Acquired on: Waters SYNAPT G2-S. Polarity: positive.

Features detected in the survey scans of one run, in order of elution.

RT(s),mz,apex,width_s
55,240.140,6.2e2,9
56,255.133,1.6e3,16
56,432.279,6.6e2,8
56,277.119,4.8e2,23
57,758.219,5.3e2,9
58,192.102,2.0e3,31
58,114.092,1.7e3,14
58,154.086,1.6e3,16
58,225.006,6.1e2,11
58,610.181,4.9e2,7
58,214.125,4.4e2,14
58,274.108,4.3e2,7
58,185.078,4.1e2,7
59,185.092,8.8e2,19
59,514.534,6.1e2,9
59,685.200,5.9e2,7
59,486.503,4.8e2,9
59,170.118,4.3e2,8
59,208.169,4.2e2,7
59,157.068,4.2e2,7
60,139.087,1.3e3,31
60,163.086,1.2e3,22
60,141.102,8.9e2,12
60,267.133,8.0e2,11
60,209.092,7.9e2,25
60,684.199,7.6e2,11
60,305.302,7.3e2,9
60,164.116,5.9e2,16
60,235.056,5.8e2,13
60,249.122,5.7e2,20
60,133.076,5.5e2,20
60,109.049,5.0e2,13
60,139.039,4.4e2,5
60,385.162,4.1e2,6
61,151.123,2.1e3,11
61,213.123,2.0e3,27
61,243.065,8.5e2,13
61,458.471,4.9e2,9
61,230.121,4.8e2,12
62,182.117,6.2e2,21
62,185.081,5.1e2,4
63,125.047,1.3e3,11
63,143.031,1.1e3,10
63,142.097,7.6e2,22
63,279.141,7.3e2,12
63,164.081,6.1e2,21
63,159.008,5.9e2,4
64,112.087,2.2e3,23
64,136.087,1.8e3,25
64,175.047,1.6e3,8
64,146.071,1.3e3,15
64,282.118,1.2e3,7
64,396.086,8.4e2,9
64,364.119,4.3e2,4
67,413.215,1.2e3,9
67,327.140,1.2e3,8
67,369.114,9.8e2,8
67,429.186,9.6e2,5
67,172.040,9.6e2,11
67,171.113,7.3e2,27
67,331.172,5.9e2,9
67,203.081,5.1e2,17
67,290.136,4.9e2,17
67,345.187,4.9e2,10
67,106.065,4.6e2,9
67,309.164,4.1e2,6
68,152.070,2.2e3,22
68,329.193,1.8e3,14
68,160.097,1.7e3,16
68,411.197,1.7e3,21
68,357.150,1.4e3,10
68,228.063,1.4e3,21
68,181.108,1.3e3,21
68,155.118,1.0e3,29
68,355.172,1.0e3,9
68,265.079,1.0e3,6
68,326.135,9.3e2,21
68,179.081,8.8e2,26
68,427.170,8.7e2,15
68,373.182,8.6e2,17
68,339.103,8.6e2,4
68,230.079,8.4e2,21
68,249.133,8.3e2,19
68,349.138,7.7e2,18
68,157.098,7.5e2,30
68,425.212,7.3e2,20
68,280.146,6.7e2,9
68,246.110,6.4e2,21
68,227.101,6.4e2,12
68,252.085,6.3e2,15
68,327.178,6.1e2,13
68,230.101,6.0e2,9
68,253.061,6.0e2,4
68,485.176,5.9e2,8
68,331.127,5.3e2,14
68,555.307,5.2e2,16
68,260.184,5.1e2,14
68,294.133,5.0e2,18
68,319.104,4.2e2,9
69,303.132,1.7e3,15
69,519.112,1.2e3,35
69,317.037,1.2e3,9
69,260.125,1.1e3,20
69,237.134,1.1e3,19
69,365.155,9.3e2,7
69,299.160,8.9e2,21
69,313.131,6.9e2,27
69,304.059,6.7e2,22
69,335.100,6.3e2,18
69,192.113,6.0e2,10
69,306.131,5.9e2,16
69,469.198,5.6e2,10
69,345.147,5.5e2,13
69,121.076,5.3e2,8
69,389.156,5.1e2,5
69,275.127,5.0e2,11
69,246.061,4.9e2,17
69,161.100,4.7e2,9
70,351.104,1.0e3,13
70,195.076,9.5e2,25
70,113.071,7.7e2,15
70,243.135,5.9e2,7
70,248.113,5.8e2,13
70,220.109,5.6e2,9
70,295.112,5.1e2,15
70,317.156,4.9e2,18
71,251.149,1.9e3,12
71,294.109,1.4e3,20
71,358.147,8.6e2,13
71,190.133,7.9e2,22
71,126.066,7.5e2,27
71,439.191,7.2e2,18
71,141.139,5.4e2,7
71,274.128,5.1e2,22
71,383.130,4.5e2,9
71,188.092,4.2e2,16
72,120.056,2.0e3,12
72,253.123,1.6e3,8
72,308.146,1.5e3,21
72,387.161,1.4e3,15
72,268.094,1.2e3,18
72,197.092,9.6e2,15
72,285.132,8.8e2,7
72,295.150,8.8e2,7
72,193.072,7.1e2,18
72,458.091,6.7e2,20
72,309.169,6.2e2,8
72,373.125,5.6e2,11
72,380.093,5.0e2,15
72,212.059,4.9e2,17
72,283.122,4.2e2,9
72,246.098,4.2e2,12
72,192.087,4.2e2,10
72,399.140,4.1e2,9
73,251.091,1.7e3,12
73,249.130,1.3e3,18
73,288.082,8.2e2,16
73,283.050,6.4e2,12
73,224.067,6.2e2,15
73,441.187,5.9e2,18
73,323.110,5.3e2,11
73,324.122,5.1e2,13
73,228.086,4.7e2,6
73,320.129,4.7e2,9
73,306.090,4.6e2,7
73,140.034,4.2e2,15
74,134.071,1.9e3,14
74,242.102,1.1e3,25
74,256.116,9.3e2,20
74,156.084,8.6e2,12
74,371.073,6.9e2,18
74,374.121,6.8e2,11
74,455.166,6.2e2,18
74,313.137,5.3e2,14
75,284.091,1.3e3,11
75,315.104,9.1e2,15
75,350.084,6.8e2,13
75,467.060,6.2e2,19
75,143.041,5.4e2,11
75,385.145,5.2e2,16
75,216.134,5.0e2,8
75,195.149,5.0e2,21
75,250.104,4.7e2,6
76,267.077,1.7e3,15
76,325.088,1.3e3,17
76,251.102,9.3e2,28
76,268.114,8.9e2,8
76,212.103,7.7e2,21
76,273.095,6.4e2,10
76,322.019,5.5e2,6
76,221.091,5.5e2,27
76,300.084,5.3e2,16
76,405.131,5.0e2,10
76,412.201,4.8e2,21
76,137.071,4.7e2,26
77,321.059,1.8e3,11
77,187.123,1.4e3,12
77,226.107,1.0e3,22
77,227.146,8.2e2,22
77,271.047,7.5e2,8
77,336.104,7.1e2,7
77,275.124,6.9e2,8
77,244.094,6.3e2,23
77,319.152,6.1e2,13
77,442.118,6.0e2,18
77,228.101,5.8e2,20
77,447.092,5.8e2,13
77,449.102,5.8e2,23
77,459.089,4.7e2,7
77,367.134,4.7e2,4
77,261.123,4.5e2,6
77,316.145,4.5e2,16
78,292.151,1.8e3,21
78,355.099,1.8e3,17
78,172.097,1.5e3,19
78,397.145,1.5e3,8
78,280.094,1.0e3,20
78,170.093,8.9e2,15
78,247.134,8.5e2,23
78,150.066,8.0e2,19
78,249.069,7.9e2,22
78,429.132,7.5e2,15
78,265.123,7.1e2,24
78,292.060,6.5e2,12
78,223.091,6.4e2,14
78,151.075,6.3e2,18
78,328.144,6.1e2,20
78,262.108,6.1e2,16
78,284.150,5.6e2,9
78,154.087,5.4e2,10
78,203.110,4.6e2,14
78,287.107,4.5e2,13
78,111.092,4.2e2,18
78,254.123,4.1e2,11
79,284.110,2.1e3,18
79,425.156,2.1e3,18
79,305.086,1.8e3,15
79,122.024,1.7e3,20
79,180.088,1.7e3,20
79,226.068,1.5e3,13
79,303.135,1.5e3,12
79,310.077,1.4e3,21
79,270.076,1.4e3,21
79,301.125,1.3e3,11
79,210.076,1.3e3,11
79,173.092,1.2e3,10
79,293.135,1.2e3,9
79,287.145,1.1e3,29
79,212.092,9.9e2,24
79,413.120,9.8e2,17
79,297.167,9.7e2,12
79,239.102,9.6e2,22
79,272.111,9.1e2,20
79,270.095,8.3e2,13
79,308.127,8.3e2,26
79,216.064,8.1e2,14
79,455.202,7.6e2,20
79,229.119,7.3e2,20
79,401.155,7.1e2,25
79,290.118,7.0e2,17
79,276.083,6.8e2,16
79,214.107,6.6e2,39
79,111.044,6.5e2,12
79,178.097,6.1e2,21
79,437.102,6.1e2,11
79,195.100,6.1e2,16
79,137.095,5.8e2,15
79,249.110,5.7e2,15
79,207.100,5.3e2,7
79,269.135,5.3e2,10
79,306.042,4.6e2,14
79,291.119,4.4e2,10
80,150.077,2.1e3,16
80,208.096,2.0e3,24
80,441.114,1.9e3,17
80,329.156,1.8e3,11
80,246.022,1.7e3,18
80,257.113,1.7e3,29
80,186.088,1.6e3,8
80,280.152,1.4e3,20
80,228.123,1.2e3,20
80,238.105,1.2e3,15
80,138.055,1.2e3,25
80,324.059,1.2e3,11
80,194.117,1.1e3,16
80,197.103,1.1e3,16
80,272.092,1.1e3,23
80,245.126,1.0e3,12
80,427.173,1.0e3,14
80,439.229,1.0e3,21
80,253.154,9.9e2,8
80,295.149,9.5e2,6
80,309.166,9.3e2,7
80,123.079,8.9e2,17
80,417.132,8.7e2,34
80,322.127,8.6e2,9
80,279.093,8.3e2,14
80,279.157,8.2e2,23
80,119.035,8.0e2,10
80,301.212,7.9e2,12
80,219.113,7.9e2,29
80,308.085,7.7e2,11
80,235.151,7.6e2,13
80,240.085,7.3e2,11
80,172.133,7.1e2,8
80,403.136,7.0e2,18
80,337.161,6.9e2,11
80,216.137,6.8e2,9
80,321.167,6.7e2,14
80,345.152,6.5e2,9
80,350.125,6.3e2,10
80,265.155,6.1e2,9
80,283.115,6.0e2,13
80,453.188,5.8e2,7
80,262.067,5.7e2,11
80,332.116,5.4e2,16
80,192.066,5.1e2,9
80,328.120,5.0e2,11
80,254.137,5.0e2,10
80,330.226,5.0e2,16
80,224.123,4.7e2,10
80,258.132,4.7e2,6
80,203.107,4.7e2,9
80,158.081,4.5e2,32
80,152.081,4.3e2,11
81,144.081,1.6e3,17
81,269.080,9.8e2,13
81,143.082,8.7e2,14
81,220.135,7.9e2,16
81,283.104,7.8e2,17
81,283.074,7.8e2,32
81,261.098,7.3e2,33
81,249.123,7.0e2,12
81,148.112,6.8e2,7
81,218.078,6.1e2,14
81,185.101,5.9e2,17
81,388.136,5.7e2,9
81,128.082,5.5e2,11
81,186.148,5.1e2,11
81,187.087,5.1e2,17
81,397.163,5.0e2,11
81,325.212,4.9e2,7
81,222.112,4.7e2,10
81,167.118,4.6e2,9
81,125.096,4.4e2,18
81,310.130,4.4e2,9
81,251.126,4.3e2,26
83,143.031,2.2e3,9
83,159.008,1.4e3,6
83,180.138,1.3e3,26
83,284.330,1.1e3,30
83,313.070,7.7e2,33
83,309.109,6.8e2,19
83,167.106,6.2e2,13
83,391.118,5.1e2,12
83,239.176,5.1e2,8
83,207.138,4.9e2,14
83,155.106,4.3e2,18
84,151.123,2.2e3,6
84,207.149,1.4e3,7
84,403.117,1.1e3,12
84,200.164,9.0e2,14
84,164.107,8.9e2,7
84,127.123,8.2e2,6
84,305.303,8.0e2,24
84,147.044,7.6e2,20
84,175.148,7.5e2,21
84,239.105,7.3e2,20
84,176.070,6.9e2,21
84,170.118,5.0e2,24
84,147.117,4.8e2,15
84,139.039,4.6e2,20
84,179.070,4.5e2,11
85,156.102,1.1e3,28
85,445.112,1.1e3,15
85,146.081,8.7e2,11
85,178.122,8.2e2,19
85,514.533,7.8e2,11
85,384.115,7.8e2,21
85,181.133,7.5e2,11
85,458.471,6.6e2,10
85,194.153,5.9e2,9
85,423.085,5.2e2,13
85,173.107,4.2e2,5
86,163.123,1.9e3,8
86,137.060,1.3e3,21
86,278.044,9.4e2,11
86,168.101,5.8e2,12
86,441.044,4.7e2,10
86,173.132,4.7e2,38
87,123.044,1.2e3,38
87,308.104,1.1e3,22
87,419.132,1.1e3,24
87,114.091,9.8e2,9
87,107.049,8.3e2,24
87,212.165,5.6e2,11
87,145.084,4.8e2,6
87,191.117,4.7e2,11
87,193.096,4.1e2,10
88,181.122,5.9e2,15
